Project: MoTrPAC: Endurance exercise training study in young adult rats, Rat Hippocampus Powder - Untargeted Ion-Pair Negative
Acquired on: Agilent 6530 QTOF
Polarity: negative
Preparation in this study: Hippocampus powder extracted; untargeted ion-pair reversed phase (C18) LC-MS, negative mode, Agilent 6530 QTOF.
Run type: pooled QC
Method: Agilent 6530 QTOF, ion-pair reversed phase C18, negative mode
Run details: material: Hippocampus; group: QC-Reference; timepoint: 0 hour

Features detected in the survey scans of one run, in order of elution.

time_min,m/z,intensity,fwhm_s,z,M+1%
14.12,1163.055,2.1e3,7,1,80
14.12,1045.043,2.1e3,24,1,56
14.12,1167.060,2.1e3,10,-,-
14.12,1049.046,2.1e3,12,-,-
14.12,1153.052,2.0e3,7,-,-
14.12,1114.066,2.0e3,14,-,-
14.12,1169.054,2.0e3,5,1,83
14.12,1131.054,1.9e3,18,-,-
14.12,1043.050,1.9e3,21,1,87
14.12,1057.048,1.8e3,20,-,-
14.12,1083.051,1.8e3,19,-,-
14.12,1025.040,1.7e3,17,-,-
14.12,1150.067,1.6e3,17,-,-
14.12,1162.060,1.5e3,9,-,-
14.12,971.033,1.4e3,12,-,-
14.12,1003.044,1.4e3,16,1,90
14.12,1160.063,1.4e3,10,-,-
14.12,963.037,1.4e3,8,-,-
14.12,1172.070,1.4e3,13,-,-
14.12,1035.045,1.3e3,14,-,-
14.12,1016.058,1.2e3,9,-,-
14.12,968.055,1.1e3,12,-,-
14.13,982.016,1.2e3,7,-,-
14.15,1151.063,2.7e3,20,-,-
14.15,1038.034,2.7e3,7,1,72
14.15,572.310,2.7e3,8,-,-
14.15,1187.056,2.3e3,21,-,-
14.15,1105.048,2.2e3,12,-,-
14.15,1059.042,2.0e3,15,-,-
14.15,1086.068,2.0e3,9,-,-
14.15,1032.066,1.9e3,16,-,-
14.15,1125.052,1.9e3,17,-,-
14.15,1189.062,1.9e3,13,-,-
14.15,1118.069,1.7e3,13,-,-
14.15,1128.070,1.7e3,7,-,-
14.15,1051.041,1.7e3,15,-,-
14.15,1194.066,1.7e3,11,-,-
14.15,1098.058,1.7e3,17,-,-
14.15,1015.042,1.7e3,17,-,-
14.15,485.280,1.7e3,18,-,-
14.15,1028.053,1.6e3,13,-,-
14.15,1036.053,1.6e3,12,-,-
14.15,1156.065,1.6e3,12,-,-
14.15,1100.062,1.6e3,10,-,-
14.15,1040.054,1.5e3,13,-,-
14.15,1030.048,1.4e3,8,-,-
14.15,965.041,1.4e3,13,-,-
14.15,1056.051,1.4e3,8,-,-
14.15,996.042,1.4e3,4,-,-
14.15,1182.060,1.3e3,14,-,-
14.15,1142.070,1.3e3,16,-,-
14.15,1024.054,1.2e3,11,-,-
14.15,917.020,1.2e3,10,-,-
14.15,925.032,1.2e3,5,-,-
14.15,469.280,1.0e3,9,-,-
14.17,1033.042,1.8e3,16,-,-
14.17,1198.064,1.8e3,9,-,-
14.17,1063.038,1.7e3,11,-,-
14.17,1070.056,1.5e3,17,-,-
14.17,904.045,1.5e3,10,-,-
14.17,951.037,1.3e3,8,-,-
14.18,132.919,2.2e3,27,-,-
14.18,1135.019,2.2e3,8,-,-
14.18,1034.025,2.1e3,9,-,-
14.18,1067.015,2.1e3,12,1,94
14.18,1089.004,2.1e3,9,-,-
14.18,1171.023,2.0e3,8,-,-
14.18,1025.007,1.9e3,8,-,-
14.18,231.936,1.7e3,8,-,-
14.18,1052.014,1.7e3,9,-,-
14.18,942.015,1.4e3,8,-,-
14.18,908.011,1.0e3,9,-,-
14.20,1037.998,3.2e3,31,1,60
14.20,1139.014,2.5e3,7,1,87
14.20,1143.018,2.4e3,8,-,-
14.20,1097.004,2.4e3,13,-,-
14.20,1149.012,2.3e3,18,-,-
14.20,1145.014,2.3e3,20,-,-
14.20,1078.024,1.9e3,8,-,-
14.20,1178.031,1.9e3,13,-,-
14.20,1053.010,1.9e3,13,-,-
14.20,1055.011,1.8e3,13,-,-
14.20,989.001,1.7e3,18,-,-
14.20,976.040,1.7e3,10,-,-
14.20,957.004,1.4e3,9,-,-
14.20,969.002,1.2e3,15,-,-
14.20,513.975,1.2e3,13,-,-
14.20,964.037,1.1e3,8,-,-
14.22,472.244,2.8e3,18,-,-
14.22,1165.009,2.4e3,23,-,-
14.22,1153.000,2.4e3,15,-,-
14.22,1071.003,2.3e3,14,-,-
14.22,1161.012,2.3e3,13,-,-
14.22,984.986,2.1e3,31,-,-
14.22,1079.002,2.1e3,27,-,-
14.22,1049.010,1.8e3,13,-,-
14.22,1073.014,1.8e3,10,-,-
14.22,387.012,1.8e3,13,-,-
14.22,1014.999,1.6e3,28,-,-
14.22,1062.017,1.5e3,8,-,-
14.22,972.993,1.5e3,23,-,-
14.22,1026.038,1.5e3,5,-,-
14.22,407.253,1.4e3,8,-,-
14.22,945.996,1.3e3,14,-,-
14.22,922.995,1.2e3,8,-,-
14.22,825.995,1.1e3,8,-,-
14.23,924.027,1.3e3,8,-,-
14.23,934.033,1.3e3,7,-,-
14.23,963.011,1.2e3,7,1,92
14.23,899.005,1.0e3,10,-,-
14.25,1137.000,2.4e3,17,1,95
14.25,415.336,2.0e3,10,-,-
14.25,1088.018,2.0e3,10,-,-
14.25,1102.998,2.0e3,23,-,-
14.25,1065.003,1.9e3,14,-,-
14.25,1044.988,1.7e3,7,-,-
14.25,546.246,1.3e3,19,-,-
14.25,912.985,1.3e3,8,-,-
14.25,916.007,1.2e3,8,-,-
14.25,885.011,9.6e2,15,-,-
14.27,1119.008,2.3e3,16,1,86
14.27,1178.998,2.3e3,12,-,-
14.27,1158.016,2.3e3,26,-,-
14.27,1155.007,2.3e3,26,-,-
14.27,1196.024,2.3e3,31,1,92
14.27,1166.014,2.3e3,19,-,-
14.27,1117.012,2.2e3,15,-,-
14.27,1081.005,2.1e3,13,-,-
14.27,1040.010,2.1e3,6,-,-
14.27,1181.015,2.0e3,11,-,-
14.27,1106.024,1.9e3,11,1,97
14.27,1109.000,1.9e3,19,-,-
14.27,1115.009,1.9e3,13,-,-
14.27,1074.023,1.8e3,9,-,-
14.27,1093.005,1.8e3,24,-,-
14.27,958.004,1.7e3,20,-,-
14.27,1019.013,1.7e3,10,-,-
14.27,1001.002,1.7e3,15,1,81
14.27,1012.013,1.6e3,6,-,-
14.27,990.993,1.5e3,16,-,-
14.27,932.993,1.4e3,8,-,-
14.27,943.003,1.0e3,6,-,-
14.28,467.269,3.8e3,22,-,-
14.28,980.985,3.3e3,27,-,-
14.28,486.856,3.2e3,19,-,-
14.28,1122.976,3.2e3,21,-,-
14.28,434.269,2.8e3,7,-,-
14.28,1072.009,2.2e3,31,-,-
14.28,1150.014,2.2e3,24,-,-
14.28,1116.995,2.1e3,22,-,-
14.28,1016.014,2.0e3,9,-,-
14.28,1080.988,1.9e3,13,-,-
14.28,954.002,1.9e3,21,-,-
14.28,1010.995,1.8e3,15,-,-
14.28,1152.022,1.8e3,13,-,-
14.28,1110.996,1.8e3,15,-,-
14.28,1104.995,1.8e3,24,-,-
14.28,407.247,1.7e3,12,-,-
14.28,1112.994,1.7e3,13,-,-
14.28,996.980,1.7e3,17,-,-
14.28,1068.991,1.7e3,7,-,-
14.28,1032.998,1.6e3,23,-,-
14.28,924.994,1.5e3,20,-,-
14.28,992.010,1.5e3,13,-,-
14.28,972.003,1.4e3,27,-,-
14.28,974.996,1.4e3,20,-,-
14.28,115.916,1.4e3,19,-,-
14.28,986.997,1.4e3,21,-,-
14.28,919.994,1.3e3,27,1,83
14.28,491.307,1.1e3,9,-,-
14.28,879.994,1.1e3,9,-,-
14.30,1037.982,3.1e3,8,-,-
14.30,1100.999,2.5e3,7,1,89
14.30,1126.010,2.4e3,22,-,-
14.30,1004.011,2.3e3,10,-,-
14.30,1112.014,2.2e3,24,-,-
14.30,1034.005,2.1e3,27,1,67
14.30,1148.023,2.1e3,10,-,-
14.30,1162.012,2.1e3,26,-,-
14.30,1193.000,2.1e3,15,1,113
14.30,1176.017,2.1e3,39,-,-
14.30,1186.020,2.0e3,6,-,-
14.30,143.986,1.9e3,17,-,-
14.30,1082.999,1.9e3,15,-,-
14.30,1106.995,1.9e3,10,-,-
14.30,1056.008,1.8e3,22,-,-
14.30,970.002,1.8e3,10,-,-
14.30,1051.004,1.8e3,5,-,-
14.30,1059.005,1.7e3,26,-,-
14.30,1009.005,1.7e3,13,-,-
14.30,960.004,1.7e3,12,-,-
14.30,994.986,1.7e3,18,-,-
14.30,910.972,1.3e3,24,-,-
14.32,327.183,3.2e3,19,-,-
14.32,544.258,2.6e3,19,-,-
14.32,1140.014,2.4e3,22,-,-
14.32,1169.002,2.3e3,22,1,80
14.32,1128.999,2.2e3,16,1,113
14.32,1159.002,2.2e3,24,1,113
14.32,1076.998,2.1e3,9,1,101
14.32,1076.016,2.1e3,13,-,-
14.32,1047.000,2.0e3,24,1,96
14.32,1134.012,2.0e3,20,-,-
14.32,1068.002,2.0e3,9,-,-
14.32,471.986,1.9e3,27,-,-
14.32,1157.007,1.9e3,8,-,-
14.32,1018.007,1.9e3,21,-,-
14.32,1110.023,1.8e3,13,-,-
14.32,1084.990,1.8e3,13,-,-
14.32,1032.009,1.8e3,4,-,-
14.32,1094.996,1.8e3,8,-,-
14.32,573.296,1.7e3,9,-,-
14.32,141.012,1.7e3,13,-,-
14.32,1009.993,1.6e3,20,-,-
14.32,1023.997,1.6e3,17,-,-
14.32,1042.986,1.6e3,22,-,-
14.32,948.003,1.4e3,34,-,-
14.32,551.007,1.3e3,6,-,-
14.32,541.372,1.3e3,5,-,-
14.32,918.011,1.1e3,13,-,-
14.33,1172.999,2.4e3,20,-,-
14.33,1142.997,2.3e3,10,-,-
14.33,1132.010,2.3e3,13,-,-
14.33,1012.001,2.1e3,11,1,86
14.33,1197.001,2.1e3,19,-,-
14.33,1150.999,2.0e3,12,1,106
14.33,1088.987,2.0e3,20,-,-
14.33,1014.016,2.0e3,6,-,-
14.33,1028.005,1.9e3,22,-,-
14.33,994.010,1.8e3,13,-,-
14.33,1041.002,1.7e3,26,-,-
14.33,1012.992,1.7e3,18,-,-
14.33,972.016,1.7e3,13,-,-
14.33,316.907,1.6e3,12,-,-
14.33,959.018,1.4e3,20,-,-
14.33,556.267,1.4e3,14,-,-
14.33,949.999,1.4e3,28,-,-
14.33,934.993,1.3e3,22,-,-
14.33,960.992,1.3e3,26,-,-
14.33,897.999,1.3e3,22,-,-
14.33,595.973,1.3e3,24,-,-
14.33,946.996,1.2e3,23,-,-
14.33,481.282,1.0e3,20,-,-
14.33,680.949,1.0e3,10,-,-
14.33,914.991,1.0e3,16,-,-
14.35,1029.002,2.7e3,18,-,-
14.35,952.998,2.4e3,12,-,-
14.35,1142.010,2.4e3,8,-,-
14.35,1188.019,2.4e3,17,-,-
14.35,1094.012,2.3e3,26,-,-
14.35,1090.014,2.3e3,37,-,-
14.35,1082.009,1.9e3,22,-,-
14.35,1190.027,1.8e3,13,-,-
14.35,1060.008,1.8e3,23,1,88
14.35,975.997,1.6e3,10,-,-
14.35,1020.010,1.5e3,9,-,-
14.35,940.008,1.5e3,15,-,-
14.35,934.002,1.5e3,27,-,-
14.35,970.996,1.4e3,23,-,-
14.35,553.984,1.1e3,10,-,-
14.37,1110.004,2.8e3,22,1,59
14.37,1128.000,2.6e3,17,-,-
14.37,1191.007,2.6e3,21,1,95
14.37,1118.017,2.3e3,24,-,-
14.37,1080.007,2.2e3,9,-,-
14.37,1084.000,2.2e3,18,-,-
14.37,998.006,2.1e3,31,-,-
14.37,1000.006,2.1e3,21,-,-
14.37,1025.997,2.1e3,8,-,-
14.37,1168.015,2.1e3,31,-,-
14.37,1108.007,2.1e3,24,-,-
14.37,1057.994,2.0e3,12,-,-
14.37,1086.017,2.0e3,28,-,-
14.37,1126.999,1.9e3,19,-,-
14.37,965.996,1.9e3,24,1,62
14.37,1118.997,1.8e3,16,-,-
14.37,1090.990,1.8e3,8,-,-
14.37,542.294,1.8e3,17,1,57
14.37,991.998,1.7e3,14,-,-
14.37,520.059,1.7e3,4,-,-
14.37,402.283,1.6e3,31,-,-
14.37,859.963,1.5e3,6,1,49
14.37,925.993,1.5e3,21,-,-
14.37,973.996,1.4e3,10,-,-
14.37,930.001,1.3e3,27,-,-
14.37,956.001,1.3e3,6,-,-
14.38,1156.015,2.5e3,24,-,-
14.38,350.112,2.4e3,6,-,-
14.38,1146.011,2.4e3,18,-,-
14.38,1154.013,2.3e3,24,-,-
14.38,1096.013,2.2e3,13,-,-
14.38,1198.017,2.0e3,11,-,-
14.38,1036.012,2.0e3,22,-,-
14.38,1092.008,1.9e3,17,-,-
14.38,1087.005,1.8e3,12,-,-
14.38,1072.995,1.7e3,24,-,-
14.38,915.990,1.3e3,4,-,-
14.38,893.986,1.2e3,11,-,-
14.38,901.999,1.2e3,19,-,-
14.38,908.983,1.1e3,6,-,-
14.38,923.990,1.0e3,7,-,-
14.40,1116.013,2.4e3,25,-,-
14.40,1098.009,2.2e3,17,-,-
14.40,1172.008,2.0e3,20,-,-
14.40,1019.992,1.9e3,12,-,-
14.40,1032.002,1.9e3,19,-,-
14.40,1194.994,1.9e3,6,-,-
14.40,1114.014,1.8e3,17,-,-
14.40,750.377,1.7e3,5,-,-
14.40,512.288,1.7e3,16,-,-
14.40,1100.990,1.7e3,8,-,-
14.40,988.006,1.6e3,19,-,-
14.40,1008.989,1.5e3,5,-,-
14.40,1050.989,1.4e3,14,-,-
14.40,399.306,1.2e3,11,-,-
14.40,988.976,1.1e3,9,-,-
14.40,516.945,1.0e3,9,-,-
14.41,1146.888,2.9e3,11,1,37
14.41,1066.007,2.5e3,24,-,-
14.41,1180.016,2.2e3,27,-,-
14.41,1074.001,2.2e3,17,-,-
14.41,1124.993,2.1e3,19,-,-
14.41,1030.011,2.1e3,37,-,-
14.41,1008.004,2.0e3,19,-,-
14.41,1050.003,1.9e3,27,-,-
14.41,1106.014,1.8e3,30,-,-
14.41,911.991,1.7e3,18,-,-
14.41,1151.014,1.6e3,18,-,-
14.41,1005.996,1.6e3,17,-,-
14.41,1064.988,1.5e3,7,-,-
14.41,1054.995,1.4e3,15,-,-
14.41,958.995,1.4e3,20,-,-
14.41,944.011,1.3e3,18,-,-
14.41,545.263,1.3e3,14,-,-
14.41,309.142,1.2e3,10,-,-
14.41,558.273,1.0e3,12,-,-
14.41,930.990,9.7e2,18,-,-
14.43,787.220,2.5e3,8,1,65
14.43,702.245,2.2e3,7,-,-
14.43,617.273,2.1e3,6,-,-
14.43,981.994,1.9e3,23,-,-
14.43,993.995,1.8e3,18,-,-
14.43,977.994,1.8e3,12,-,-
14.43,1022.004,1.7e3,14,-,-
14.43,961.985,1.7e3,13,1,76
14.43,927.998,1.6e3,12,-,-
14.43,1070.993,1.6e3,10,-,-
14.43,954.998,1.6e3,19,-,-
14.43,595.292,1.6e3,6,-,-
14.43,892.980,1.6e3,15,-,-
14.43,937.998,1.5e3,17,-,-
14.43,952.002,1.4e3,24,-,-
14.43,1044.993,1.4e3,17,-,-
14.43,497.293,1.3e3,22,-,-
14.43,913.997,1.3e3,19,-,-
14.43,978.981,1.3e3,10,-,-
14.43,946.007,1.1e3,15,-,-
14.43,923.013,1.0e3,9,-,-
14.45,1061.911,3.6e3,11,-,-
14.45,1046.004,2.3e3,23,-,-
14.45,464.112,2.2e3,5,-,-
14.45,1164.014,2.2e3,23,-,-
14.45,872.190,2.2e3,7,-,-
14.45,1156.992,2.1e3,7,-,-
14.45,857.981,2.1e3,5,-,-
14.45,1096.004,2.0e3,17,-,-
14.45,1096.990,1.7e3,13,-,-
14.45,1148.988,1.6e3,10,-,-
14.45,1076.991,1.6e3,10,-,-
14.45,1000.987,1.3e3,14,-,-
14.45,1103.180,1.3e3,8,-,-
14.45,931.980,1.2e3,6,-,-
14.45,1058.990,1.2e3,13,-,-
14.45,902.993,9.5e2,18,-,-
14.46,1174.016,2.2e3,23,-,-
14.46,1061.981,2.2e3,9,-,-
14.46,996.001,1.9e3,30,-,-
14.46,1100.002,1.8e3,10,-,-
14.46,942.001,1.6e3,18,-,-
14.46,1127.116,1.5e3,8,-,-
14.46,938.992,1.5e3,19,-,-
14.46,985.990,1.5e3,11,-,-
14.48,496.297,3.1e3,6,-,-
14.48,486.860,2.6e3,10,-,-
14.48,1144.009,2.5e3,20,-,-
14.48,1181.002,2.1e3,16,-,-
14.48,1142.001,2.1e3,8,-,-
14.48,472.323,2.1e3,4,-,-
14.48,1064.002,2.0e3,24,-,-
14.48,1173.998,2.0e3,10,-,-
14.48,1054.004,2.0e3,20,-,-
14.48,1058.009,1.8e3,6,-,-
14.48,1024.005,1.7e3,24,-,-
14.48,387.014,1.7e3,5,-,-
14.48,1020.012,1.6e3,8,-,-
14.48,1083.007,1.6e3,13,-,-
14.48,1106.985,1.5e3,8,-,-
14.48,493.318,1.5e3,18,-,-
14.48,513.971,1.5e3,20,-,-
14.48,407.253,1.3e3,9,-,-
